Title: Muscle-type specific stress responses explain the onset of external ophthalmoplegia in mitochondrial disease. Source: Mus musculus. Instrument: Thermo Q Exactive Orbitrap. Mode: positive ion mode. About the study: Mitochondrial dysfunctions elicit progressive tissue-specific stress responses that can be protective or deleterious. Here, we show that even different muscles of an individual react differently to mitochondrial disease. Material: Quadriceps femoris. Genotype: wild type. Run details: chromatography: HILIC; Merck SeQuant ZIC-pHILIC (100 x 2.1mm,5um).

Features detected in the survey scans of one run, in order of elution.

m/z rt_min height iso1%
137.040 7.12 2.0e6 -
137.050 7.12 1.8e6 -
270.085 7.12 1.2e6 -
248.160 7.12 6.5e5 -
87.026 7.12 6.0e5 -
137.004 7.12 5.5e5 -
310.046 7.12 4.3e5 -
137.055 7.12 3.4e5 -
484.085 7.12 2.3e5 -
202.048 7.12 2.3e5 -
57.034 7.12 2.2e5 -
209.996 7.12 2.1e5 -
502.158 7.12 2.0e5 -
268.971 7.12 1.5e5 -
150.063 7.14 9.4e5 -
134.031 7.14 5.2e5 -
352.992 7.14 4.7e5 -
85.028 7.14 4.6e5 -
597.106 7.14 3.4e5 -
105.037 7.14 3.1e5 -
196.984 7.14 2.9e5 -
59.684 7.14 2.8e5 -
187.058 7.14 1.7e5 -
110.035 7.14 1.5e5 -
61.011 7.16 1.3e6 -
150.052 7.16 1.2e6 -
151.058 7.16 1.0e6 -
182.102 7.16 8.4e5 -
119.035 7.16 5.7e5 -
391.026 7.16 5.2e5 -
361.146 7.16 4.5e5 -
462.103 7.16 4.0e5 -
133.037 7.16 3.7e5 -
88.076 7.16 3.7e5 -
178.072 7.16 3.4e5 -
480.176 7.16 2.9e5 -
413.008 7.16 2.7e5 -
354.079 7.16 2.6e5 -
67.029 7.16 2.0e5 -
67.271 7.16 1.9e5 -
55.029 7.16 1.6e5 -
91.687 7.16 1.5e5 -
56.050 7.17 1.2e6 -
59.061 7.17 7.9e5 -
151.055 7.17 4.8e5 -
133.027 7.17 4.0e5 -
249.147 7.17 3.6e5 -
292.067 7.17 3.6e5 -
148.043 7.17 3.5e5 -
119.016 7.17 3.2e5 -
491.253 7.17 3.1e5 -
95.060 7.17 3.1e5 -
74.024 7.17 1.9e5 -
203.032 7.17 1.9e5 -
329.026 7.19 2.3e6 9
314.146 7.19 5.8e5 -
137.090 7.19 4.2e5 -
354.989 7.19 2.7e5 -
307.062 7.19 2.6e5 -
136.043 7.19 2.0e5 -
398.167 7.19 2.0e5 -
518.132 7.19 1.4e5 -
218.114 7.19 1.4e5 -
248.253 7.19 1.4e5 -
97.040 7.21 7.3e5 -
372.151 7.21 5.4e5 -
214.127 7.21 2.6e5 -
327.141 7.21 2.5e5 -
137.058 7.21 2.4e5 -
198.185 7.21 2.1e5 -
90.091 7.21 2.1e5 -
160.062 7.21 1.6e5 -
251.157 7.21 1.5e5 -
247.093 7.21 1.5e5 -
129.066 7.21 1.4e5 -
309.042 7.23 2.3e6 -
74.071 7.23 1.6e6 -
59.061 7.23 1.1e6 -
74.060 7.23 3.3e5 -
60.045 7.23 3.0e5 -
70.065 7.23 2.8e5 -
175.071 7.23 2.5e5 -
56.014 7.23 2.3e5 -
249.989 7.23 2.2e5 -
214.099 7.23 2.1e5 -
351.008 7.23 2.0e5 -
174.076 7.23 1.7e5 -
212.958 7.23 1.6e5 -
176.128 7.25 4.8e5 -
138.054 7.25 4.7e5 -
345.000 7.25 3.8e5 -
140.143 7.25 3.8e5 -
310.176 7.25 3.0e5 -
225.196 7.25 2.4e5 -
187.037 7.25 1.9e5 -
201.123 7.27 7.4e5 -
283.138 7.27 4.6e5 -
229.165 7.27 4.6e5 -
261.156 7.27 3.5e5 -
231.161 7.27 3.2e5 -
158.118 7.27 2.7e5 -
326.160 7.27 2.1e5 -
218.966 7.27 2.0e5 -
140.107 7.27 2.0e5 -
407.000 7.27 1.8e5 -
329.005 7.27 1.7e5 -
229.138 7.27 1.7e5 -
132.066 7.27 1.6e5 -
169.086 7.27 1.5e5 -
191.111 7.27 1.4e5 -
213.123 7.29 1.7e6 -
202.180 7.29 1.2e6 -
166.086 7.29 7.1e5 -
299.112 7.29 5.4e5 -
382.147 7.29 3.5e5 -
174.149 7.29 2.9e5 -
270.145 7.29 2.8e5 -
175.002 7.29 1.9e5 -
157.097 7.29 1.8e5 -
240.142 7.29 1.8e5 -
296.124 7.29 1.6e5 -
167.107 7.29 1.4e5 -
160.043 7.29 1.4e5 -
229.064 7.29 1.3e5 -
146.081 7.31 7.0e5 -
222.113 7.31 6.6e5 -
184.920 7.31 4.1e5 -
272.124 7.31 2.5e5 -
326.254 7.31 2.0e5 -
193.134 7.31 1.5e5 -
216.067 7.31 1.3e5 -
234.077 7.33 1.6e6 11
212.084 7.33 1.4e5 -
146.926 7.37 2.8e5 -
70.065 7.37 2.1e5 -
473.178 7.37 1.9e5 -
128.071 7.39 2.0e5 -
189.016 7.39 1.4e5 -
213.087 7.41 3.2e5 -
173.042 7.41 2.7e5 -
182.093 7.41 1.8e5 -
149.023 7.41 1.3e5 -
74.071 7.43 2.0e6 -
171.028 7.43 1.8e6 -
146.060 7.43 1.7e6 10
133.072 7.43 1.6e6 -
144.081 7.43 1.4e6 14
100.076 7.43 1.3e6 -
155.054 7.43 9.2e5 -
86.060 7.43 5.8e5 -
249.061 7.43 5.4e5 -
122.946 7.43 5.1e5 -
88.076 7.43 5.1e5 -
80.954 7.43 4.0e5 -
336.159 7.43 3.6e5 -
112.087 7.43 3.4e5 -
140.059 7.43 2.9e5 -
118.065 7.43 2.9e5 -
90.066 7.43 2.6e5 -
227.079 7.43 2.5e5 -
117.102 7.43 2.0e5 -
101.071 7.43 2.0e5 -
114.091 7.43 2.0e5 -
327.008 7.43 2.0e5 -
142.065 7.43 1.8e5 -
246.134 7.43 1.8e5 -
125.071 7.43 1.5e5 -
136.062 7.43 1.4e5 -
287.017 7.45 3.6e5 -
207.104 7.45 1.9e5 -
203.184 7.45 1.7e5 -
203.139 7.45 1.4e5 -
170.060 7.49 8.1e5 16
138.051 7.49 7.6e5 -
138.061 7.49 6.0e5 -
121.040 7.49 4.9e5 -
205.089 7.49 2.4e5 -
205.107 7.49 2.3e5 -
130.065 7.49 1.7e5 -
416.185 7.49 1.6e5 -
209.069 7.49 1.6e5 -
138.099 7.49 1.5e5 -
282.012 7.49 1.3e5 -
265.035 7.51 9.4e5 -
298.151 7.51 7.7e5 -
132.081 7.51 4.5e5 -
182.048 7.51 3.6e5 -
206.095 7.51 1.9e5 -
405.142 7.51 1.8e5 -
409.187 7.51 1.4e5 -
160.076 7.51 1.4e5 -
287.135 7.52 1.7e6 13
243.053 7.52 1.1e6 11
159.092 7.52 7.5e5 9
147.077 7.52 3.4e5 -
143.073 7.52 1.9e5 -
302.991 7.54 3.8e5 -
140.047 7.54 2.1e5 -
138.059 7.56 4.9e5 -
229.164 7.56 4.7e5 -
